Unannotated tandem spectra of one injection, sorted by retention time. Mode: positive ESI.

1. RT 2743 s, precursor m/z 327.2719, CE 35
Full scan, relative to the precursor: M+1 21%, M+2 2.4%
Large (> 10 %):
296.268 / 309.133 / 310.224
Small (≤ 10 %):
129.067 / 143.029 / 155.139 / 169.164 / 213.178 / 227.133 / 249.294 / 281.215 / 291.243

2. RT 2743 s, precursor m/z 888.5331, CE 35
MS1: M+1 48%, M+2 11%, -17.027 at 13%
Large (> 10 %):
318.362 / 325.359 / 349.003 / 390.919 / 404.675 / 407.179 / 529.451 / 543.475 / 619.460 / 645.375 / 654.633 / 657.359 / 661.626 / 726.031 / 728.555 / 732.797 / 774.323 / 790.882 / 826.713 / 828.083 / 869.779 / 870.599

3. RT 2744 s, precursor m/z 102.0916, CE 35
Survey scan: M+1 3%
Large (> 10 %):
60.088 / 74.207 / 81.561 / 90.425
Small (≤ 10 %):
61.079 / 85.106

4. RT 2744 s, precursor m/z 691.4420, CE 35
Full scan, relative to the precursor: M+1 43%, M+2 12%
Large (> 10 %):
529.441
Small (≤ 10 %):
511.339 / 527.417 / 553.485 / 619.488 / 637.448 / 655.413 / 673.592

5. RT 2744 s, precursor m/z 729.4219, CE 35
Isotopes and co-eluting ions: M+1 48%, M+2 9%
Large (> 10 %):
395.478 / 475.375 / 549.395 / 565.248 / 567.163 / 597.077 / 701.548 / 710.165 / 711.263
Small (≤ 10 %):
263.290 / 349.136 / 469.575 / 477.410 / 512.372 / 551.285 / 554.316 / 567.815 / 625.479 / 631.505 / 679.358 / 692.847 / 712.342

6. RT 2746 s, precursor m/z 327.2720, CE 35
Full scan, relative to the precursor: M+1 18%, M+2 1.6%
Large (> 10 %):
309.192 / 310.226
Small (≤ 10 %):
111.152 / 129.117 / 137.127 / 143.048 / 154.938 / 157.139 / 171.135 / 199.002 / 213.149 / 227.219 / 249.238 / 281.050 / 291.066 / 296.212

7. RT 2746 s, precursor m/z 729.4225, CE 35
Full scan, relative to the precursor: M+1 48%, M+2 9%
Large (> 10 %):
385.394 / 457.332 / 475.526 / 521.365 / 549.532 / 567.226 / 617.208 / 657.563 / 669.527 / 693.270 / 694.536 / 696.147 / 711.240 / 712.178
Small (≤ 10 %):
335.080 / 361.398 / 458.368 / 465.559 / 623.303 / 651.794 / 680.357 / 708.824

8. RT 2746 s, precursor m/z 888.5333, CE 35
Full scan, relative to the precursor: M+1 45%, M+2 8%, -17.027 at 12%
Large (> 10 %):
393.432 / 414.228 / 548.687 / 551.637 / 559.249 / 573.424 / 590.232 / 641.970 / 655.370 / 657.389 / 661.683 / 709.349 / 728.455 / 743.586 / 775.742 / 797.725 / 827.642 / 835.038 / 841.983 / 855.664 / 859.693 / 869.672

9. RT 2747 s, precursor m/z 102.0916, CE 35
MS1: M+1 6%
Large (> 10 %):
90.001
Small (≤ 10 %):
56.980 / 61.047

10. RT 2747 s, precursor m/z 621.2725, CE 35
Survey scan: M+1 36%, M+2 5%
Large (> 10 %):
561.314 / 562.309 / 589.322 / 593.337
Small (≤ 10 %):
533.300 / 594.380 / 602.595 / 603.323

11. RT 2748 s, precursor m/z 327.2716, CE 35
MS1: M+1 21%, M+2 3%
Large (> 10 %):
309.191 / 310.177
Small (≤ 10 %):
129.013 / 143.045 / 155.060 / 157.129 / 199.134 / 213.065 / 227.147 / 249.182 / 250.294 / 281.013 / 296.235

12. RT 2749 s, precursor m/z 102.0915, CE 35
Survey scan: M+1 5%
Large (> 10 %):
74.103 / 85.112
Small (≤ 10 %):
97.122 / 102.090

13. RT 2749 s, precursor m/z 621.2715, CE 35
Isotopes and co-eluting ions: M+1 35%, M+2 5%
Large (> 10 %):
561.263 / 593.273
Small (≤ 10 %):
529.206 / 533.354 / 562.370 / 589.308 / 594.392 / 603.144

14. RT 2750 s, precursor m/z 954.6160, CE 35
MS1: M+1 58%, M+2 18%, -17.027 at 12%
Large (> 10 %):
284.136 / 337.078 / 448.322 / 457.342 / 595.746 / 600.628 / 611.548 / 613.520 / 634.427 / 659.458 / 667.258 / 697.682 / 720.384 / 735.362 / 791.162 / 855.056 / 895.067 / 908.497 / 935.676 / 936.678 / 937.634 / 946.212

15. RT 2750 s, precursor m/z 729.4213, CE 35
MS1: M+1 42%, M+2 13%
Large (> 10 %):
264.825 / 421.188 / 436.354 / 457.464 / 471.687 / 549.100 / 561.776 / 566.917 / 567.681 / 583.213 / 616.292 / 617.856 / 627.633 / 651.262 / 663.456 / 667.812 / 671.912 / 693.319 / 710.462 / 711.363 / 712.333 / 719.612

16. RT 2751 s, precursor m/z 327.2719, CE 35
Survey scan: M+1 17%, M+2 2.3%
Large (> 10 %):
309.214 / 310.210
Small (≤ 10 %):
129.024 / 143.109 / 155.099 / 157.199 / 171.198 / 199.083 / 213.074 / 227.086 / 249.292 / 281.170 / 291.121 / 296.076 / 307.364

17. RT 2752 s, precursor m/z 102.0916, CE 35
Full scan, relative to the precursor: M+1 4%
Large (> 10 %):
59.076 / 83.924 / 85.031 / 102.094

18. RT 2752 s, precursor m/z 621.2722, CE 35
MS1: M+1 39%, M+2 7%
Large (> 10 %):
561.335 / 593.327
Small (≤ 10 %):
529.255 / 533.328 / 562.337 / 589.345 / 594.397 / 603.361

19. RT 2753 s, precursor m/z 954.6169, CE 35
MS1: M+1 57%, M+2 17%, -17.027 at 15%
Large (> 10 %):
335.118 / 475.513 / 487.277 / 521.473 / 531.371 / 595.514 / 613.051 / 620.415 / 660.343 / 696.643 / 701.596 / 702.926 / 758.390 / 763.604 / 833.515 / 856.863 / 908.263 / 911.046 / 917.702 / 935.793 / 937.024 / 938.172

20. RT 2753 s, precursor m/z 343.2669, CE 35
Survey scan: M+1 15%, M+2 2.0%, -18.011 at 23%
Large (> 10 %):
301.202 / 324.663 / 325.269
Small (≤ 10 %):
151.145 / 165.207 / 169.139 / 175.138 / 249.128 / 285.217 / 307.294 / 311.881

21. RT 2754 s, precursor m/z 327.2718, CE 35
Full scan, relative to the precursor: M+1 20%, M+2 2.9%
Large (> 10 %):
309.147 / 310.227
Small (≤ 10 %):
111.152 / 129.008 / 143.116 / 155.085 / 157.094 / 213.124 / 227.179 / 249.311 / 281.245 / 291.272 / 296.228

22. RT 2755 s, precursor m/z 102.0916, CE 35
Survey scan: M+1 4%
Large (> 10 %):
60.126 / 74.200 / 81.627 / 90.549
Small (≤ 10 %):
89.921

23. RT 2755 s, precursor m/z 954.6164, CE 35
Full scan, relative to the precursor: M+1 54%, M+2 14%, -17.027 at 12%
Large (> 10 %):
557.517 / 613.396 / 659.396 / 676.954 / 869.345 / 936.055 / 937.997
Small (≤ 10 %):
431.330 / 503.376 / 529.641 / 530.957 / 549.204 / 620.254 / 626.767 / 673.816 / 682.659 / 690.227 / 725.334 / 863.644 / 884.978 / 896.022 / 909.771

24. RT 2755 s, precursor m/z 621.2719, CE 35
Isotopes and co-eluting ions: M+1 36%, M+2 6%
Large (> 10 %):
561.308 / 562.335 / 589.266 / 593.360
Small (≤ 10 %):
487.198 / 529.247 / 533.335 / 590.401 / 594.274 / 603.317

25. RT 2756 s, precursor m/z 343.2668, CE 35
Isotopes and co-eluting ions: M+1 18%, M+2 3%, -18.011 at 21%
Large (> 10 %):
325.298
Small (≤ 10 %):
123.164 / 137.053 / 175.191 / 247.252 / 249.290 / 301.250 / 307.152 / 324.158

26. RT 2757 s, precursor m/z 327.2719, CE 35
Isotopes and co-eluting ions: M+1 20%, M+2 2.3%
Large (> 10 %):
296.311 / 309.141 / 310.210
Small (≤ 10 %):
111.109 / 129.149 / 143.149 / 155.036 / 169.135 / 170.965 / 213.119 / 227.131 / 249.282 / 281.183 / 291.137 / 307.348

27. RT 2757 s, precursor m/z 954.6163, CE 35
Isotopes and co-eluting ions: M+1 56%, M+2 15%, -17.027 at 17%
Large (> 10 %):
322.790 / 432.869 / 445.094 / 503.440 / 518.887 / 561.534 / 585.184 / 613.469 / 655.173 / 659.294 / 675.427 / 784.648 / 791.237 / 852.464 / 873.343 / 890.959 / 894.817 / 910.786 / 935.786 / 936.627 / 937.707
Small (≤ 10 %):
780.522

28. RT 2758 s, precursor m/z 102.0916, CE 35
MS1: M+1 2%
Large (> 10 %):
60.128 / 74.226 / 81.556
Small (≤ 10 %):
90.404

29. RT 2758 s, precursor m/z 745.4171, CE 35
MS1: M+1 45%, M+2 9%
Large (> 10 %):
263.074 / 269.335 / 285.336 / 287.084 / 345.402 / 361.328 / 397.385 / 441.299 / 455.362 / 471.361 / 489.426 / 491.485 / 508.823 / 509.883 / 521.512 / 565.257 / 582.670 / 583.496 / 633.584 / 709.307 / 726.267 / 727.258

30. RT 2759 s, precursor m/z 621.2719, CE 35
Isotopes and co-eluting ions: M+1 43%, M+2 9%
Large (> 10 %):
561.299 / 589.281 / 593.289
Small (≤ 10 %):
529.252 / 533.385 / 562.278 / 594.286 / 603.153

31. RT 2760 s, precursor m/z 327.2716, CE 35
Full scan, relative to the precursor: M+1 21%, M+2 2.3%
Large (> 10 %):
296.195 / 309.135 / 310.246
Small (≤ 10 %):
129.116 / 143.151 / 155.108 / 199.185 / 213.137 / 227.184 / 249.206 / 281.184

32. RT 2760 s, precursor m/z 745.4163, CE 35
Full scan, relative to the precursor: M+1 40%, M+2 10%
Large (> 10 %):
223.120 / 259.233 / 269.291 / 279.186 / 287.319 / 293.127 / 333.371 / 359.396 / 361.376 / 367.370 / 403.403 / 441.230 / 491.518 / 521.413 / 565.577 / 582.831 / 583.495 / 633.278 / 691.234 / 709.164 / 726.423 / 727.356

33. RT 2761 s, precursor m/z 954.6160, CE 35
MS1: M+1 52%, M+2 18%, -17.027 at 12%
Large (> 10 %):
327.370 / 342.290 / 481.263 / 588.875 / 613.011 / 613.671 / 626.282 / 659.238 / 661.119 / 697.531 / 774.766 / 839.491 / 850.496 / 859.305 / 868.434 / 885.812 / 903.534 / 924.367 / 935.647 / 936.587 / 937.510 / 938.157

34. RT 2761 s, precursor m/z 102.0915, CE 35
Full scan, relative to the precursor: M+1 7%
Large (> 10 %):
60.127 / 81.607 / 90.387
Small (≤ 10 %):
74.192

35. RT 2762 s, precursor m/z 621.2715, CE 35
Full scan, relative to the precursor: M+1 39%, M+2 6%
Large (> 10 %):
561.268 / 593.316
Small (≤ 10 %):
529.300 / 533.370 / 562.292 / 589.388 / 594.324 / 603.289

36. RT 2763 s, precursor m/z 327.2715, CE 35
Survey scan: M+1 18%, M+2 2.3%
Large (> 10 %):
296.213 / 309.172 / 310.257
Small (≤ 10 %):
129.152 / 143.083 / 155.063 / 169.091 / 185.112 / 213.091 / 227.110 / 249.153 / 281.190 / 291.248

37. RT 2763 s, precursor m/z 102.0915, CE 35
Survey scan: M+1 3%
Large (> 10 %):
60.139 / 74.178 / 81.627 / 90.410
Small (≤ 10 %):
61.120

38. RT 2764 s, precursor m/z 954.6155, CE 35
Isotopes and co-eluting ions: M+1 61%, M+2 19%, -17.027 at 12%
Large (> 10 %):
342.979 / 393.301 / 403.332 / 457.435 / 485.409 / 503.018 / 521.558 / 610.325 / 613.468 / 646.356 / 659.495 / 698.371 / 757.382 / 795.853 / 827.719 / 869.692 / 894.934 / 910.139 / 924.341 / 935.617 / 936.564 / 937.401

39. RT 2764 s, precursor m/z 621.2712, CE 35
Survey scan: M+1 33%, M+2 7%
Large (> 10 %):
561.303 / 562.323 / 593.357
Small (≤ 10 %):
487.401 / 529.272 / 533.323 / 589.317 / 594.321 / 603.332

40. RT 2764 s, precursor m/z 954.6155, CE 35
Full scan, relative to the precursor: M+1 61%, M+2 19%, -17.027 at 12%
Large (> 10 %):
481.031 / 523.699 / 531.788 / 607.236 / 609.616 / 614.637 / 624.591 / 667.464 / 698.558 / 699.353 / 701.195 / 721.903 / 727.218 / 793.516 / 811.409 / 829.209 / 862.468 / 871.410 / 895.382 / 897.238 / 919.150 / 937.468

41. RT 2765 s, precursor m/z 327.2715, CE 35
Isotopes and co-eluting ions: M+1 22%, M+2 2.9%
Large (> 10 %):
296.215 / 309.115 / 310.220
Small (≤ 10 %):
129.062 / 143.075 / 155.086 / 157.159 / 199.180 / 213.065 / 227.165 / 249.255 / 281.263 / 291.305 / 307.318

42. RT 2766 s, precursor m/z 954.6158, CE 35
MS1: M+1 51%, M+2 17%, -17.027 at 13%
Large (> 10 %):
313.162 / 358.683 / 451.471 / 468.997 / 613.097 / 623.177 / 657.474 / 659.911 / 756.848 / 870.720 / 880.370 / 908.569 / 916.638 / 935.795 / 937.135 / 938.229
Small (≤ 10 %):
430.969 / 475.752 / 503.329 / 711.863 / 716.337 / 889.538

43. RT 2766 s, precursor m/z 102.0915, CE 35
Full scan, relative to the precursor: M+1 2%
Large (> 10 %):
60.138 / 74.229 / 81.610
Small (≤ 10 %):
85.272 / 90.326

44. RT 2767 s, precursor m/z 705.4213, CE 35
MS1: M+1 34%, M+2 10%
Large (> 10 %):
325.012 / 447.661 / 507.187 / 525.397 / 543.273 / 593.475 / 611.240 / 623.141 / 655.037 / 659.986 / 685.991 / 687.252
Small (≤ 10 %):
393.339 / 426.439 / 461.303 / 484.096 / 542.635 / 545.327 / 573.304 / 656.284 / 658.507 / 673.150

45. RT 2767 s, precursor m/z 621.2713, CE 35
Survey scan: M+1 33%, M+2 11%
Large (> 10 %):
561.252 / 562.428 / 589.204 / 593.323
Small (≤ 10 %):
487.295 / 533.363 / 590.352 / 594.408 / 603.131

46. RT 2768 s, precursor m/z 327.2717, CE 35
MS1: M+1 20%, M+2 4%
Large (> 10 %):
296.184 / 309.174 / 310.177
Small (≤ 10 %):
129.030 / 157.133 / 169.090 / 199.136 / 213.102 / 226.975 / 249.296 / 281.261 / 291.175 / 307.383

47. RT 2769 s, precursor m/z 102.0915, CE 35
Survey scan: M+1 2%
Large (> 10 %):
60.191 / 74.172 / 81.659
Small (≤ 10 %):
61.181 / 90.196

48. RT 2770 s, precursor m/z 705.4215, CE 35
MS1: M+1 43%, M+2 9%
Large (> 10 %):
337.135 / 429.935 / 525.400 / 543.120 / 593.218 / 651.484 / 654.848 / 659.653 / 669.565 / 686.839
Small (≤ 10 %):
226.222 / 411.425 / 497.337 / 499.356 / 505.333 / 549.757 / 597.512 / 619.192 / 620.356 / 645.523 / 655.664 / 687.538

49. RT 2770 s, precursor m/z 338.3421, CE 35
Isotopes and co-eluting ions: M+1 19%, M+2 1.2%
Large (> 10 %):
303.337 / 320.750
Small (≤ 10 %):
125.157 / 137.136 / 149.116 / 153.183 / 156.161 / 170.143 / 179.184 / 184.170 / 191.242 / 207.245 / 209.138 / 219.223 / 226.252 / 240.214 / 254.260 / 265.227 / 268.274 / 282.273 / 296.087 / 297.091

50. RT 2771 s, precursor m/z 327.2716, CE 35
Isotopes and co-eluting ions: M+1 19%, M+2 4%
Large (> 10 %):
309.131 / 310.220
Small (≤ 10 %):
111.131 / 129.069 / 143.105 / 155.195 / 157.176 / 169.109 / 185.115 / 199.106 / 213.135 / 227.228 / 249.302 / 281.132 / 291.230 / 296.276

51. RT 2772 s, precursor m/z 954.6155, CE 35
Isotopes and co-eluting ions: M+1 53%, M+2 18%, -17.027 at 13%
Large (> 10 %):
367.344 / 461.028 / 521.394 / 595.460 / 613.247 / 646.424 / 659.736 / 683.392 / 697.513 / 698.466 / 716.723 / 720.986 / 735.537 / 757.398 / 774.812 / 790.831 / 891.659 / 896.278 / 935.645 / 936.765 / 938.044 / 939.105

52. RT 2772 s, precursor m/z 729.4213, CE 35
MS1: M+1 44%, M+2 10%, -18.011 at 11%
Large (> 10 %):
225.253 / 307.355 / 355.324 / 381.149 / 409.333 / 410.276 / 412.432 / 439.466 / 511.560 / 523.165 / 549.380 / 566.408 / 567.332 / 649.602 / 651.678 / 679.390 / 692.658 / 693.309 / 697.082 / 710.419 / 711.342 / 712.235

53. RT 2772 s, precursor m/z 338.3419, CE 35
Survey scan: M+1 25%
Large (> 10 %):
114.139 / 125.145 / 135.143 / 149.195 / 163.136 / 198.237 / 221.267 / 226.230 / 237.171 / 240.232 / 254.234 / 268.257 / 282.248 / 296.193 / 320.768
Small (≤ 10 %):
121.157 / 123.166 / 195.245 / 207.185 / 223.224 / 247.247 / 329.018

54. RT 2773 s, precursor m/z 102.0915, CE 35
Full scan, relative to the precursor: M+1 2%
Large (> 10 %):
60.148 / 74.242 / 81.627 / 90.399

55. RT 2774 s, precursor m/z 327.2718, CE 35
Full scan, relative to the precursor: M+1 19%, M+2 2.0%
Large (> 10 %):
309.149 / 310.198
Small (≤ 10 %):
111.145 / 129.128 / 143.177 / 155.160 / 157.202 / 159.203 / 169.127 / 213.026 / 227.054 / 249.144 / 281.202 / 291.280

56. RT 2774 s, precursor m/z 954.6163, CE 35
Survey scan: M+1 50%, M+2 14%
Large (> 10 %):
317.286 / 405.403 / 451.200 / 517.254 / 539.408 / 613.603 / 643.591 / 703.275 / 743.979 / 774.573 / 775.663 / 792.810 / 796.133 / 823.776 / 836.689 / 840.708 / 879.615 / 894.288 / 908.549 / 917.872 / 936.003 / 936.923

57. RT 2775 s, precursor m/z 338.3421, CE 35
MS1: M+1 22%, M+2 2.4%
Large (> 10 %):
303.338 / 321.225
Small (≤ 10 %):
111.149 / 128.171 / 142.001 / 149.150 / 163.207 / 167.193 / 170.200 / 184.162 / 198.203 / 205.231 / 212.249 / 219.153 / 221.118 / 226.268 / 233.117 / 237.162 / 247.083 / 254.317 / 268.215 / 296.150

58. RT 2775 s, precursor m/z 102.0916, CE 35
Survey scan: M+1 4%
Large (> 10 %):
60.149 / 81.663
Small (≤ 10 %):
74.210 / 90.456

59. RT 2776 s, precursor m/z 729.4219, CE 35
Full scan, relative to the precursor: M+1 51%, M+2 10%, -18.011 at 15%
Large (> 10 %):
445.489 / 449.390 / 475.421 / 481.671 / 490.903 / 507.776 / 518.590 / 537.337 / 549.301 / 566.689 / 567.527 / 661.073 / 675.558 / 679.442 / 685.326 / 692.993 / 710.621 / 711.453 / 712.109 / 719.989
Small (≤ 10 %):
348.382 / 630.521

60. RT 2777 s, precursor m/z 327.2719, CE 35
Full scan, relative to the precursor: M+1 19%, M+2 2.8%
Large (> 10 %):
309.212 / 310.325
Small (≤ 10 %):
97.115 / 110.992 / 123.161 / 129.111 / 141.148 / 143.191 / 145.015 / 155.139 / 157.157 / 169.132 / 171.192 / 183.213 / 199.058 / 211.081 / 213.089 / 215.191 / 227.265 / 229.277 / 249.249 / 281.184

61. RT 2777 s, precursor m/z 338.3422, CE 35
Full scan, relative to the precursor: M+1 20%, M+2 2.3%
Large (> 10 %):
303.271 / 321.209
Small (≤ 10 %):
125.036 / 135.115 / 149.167 / 156.115 / 165.192 / 170.200 / 184.181 / 191.245 / 219.279 / 226.126 / 233.248 / 240.290 / 247.248 / 268.282 / 296.141

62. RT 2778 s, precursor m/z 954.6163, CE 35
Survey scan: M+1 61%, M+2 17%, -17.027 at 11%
Large (> 10 %):
335.308 / 428.814 / 437.442 / 474.360 / 557.770 / 573.535 / 613.520 / 628.450 / 725.802 / 744.420 / 757.428 / 831.767 / 834.475 / 855.621 / 868.027 / 878.561 / 883.476 / 884.802 / 935.960 / 936.977 / 937.890 / 944.651

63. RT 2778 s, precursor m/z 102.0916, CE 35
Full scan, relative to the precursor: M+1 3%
Large (> 10 %):
60.126 / 74.242 / 81.659
Small (≤ 10 %):
90.488

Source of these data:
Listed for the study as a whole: Physcomitrium patens, blank sample
Mass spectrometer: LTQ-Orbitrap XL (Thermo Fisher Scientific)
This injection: strain: Gransden; tissue: gametophore; treatment: control
Project: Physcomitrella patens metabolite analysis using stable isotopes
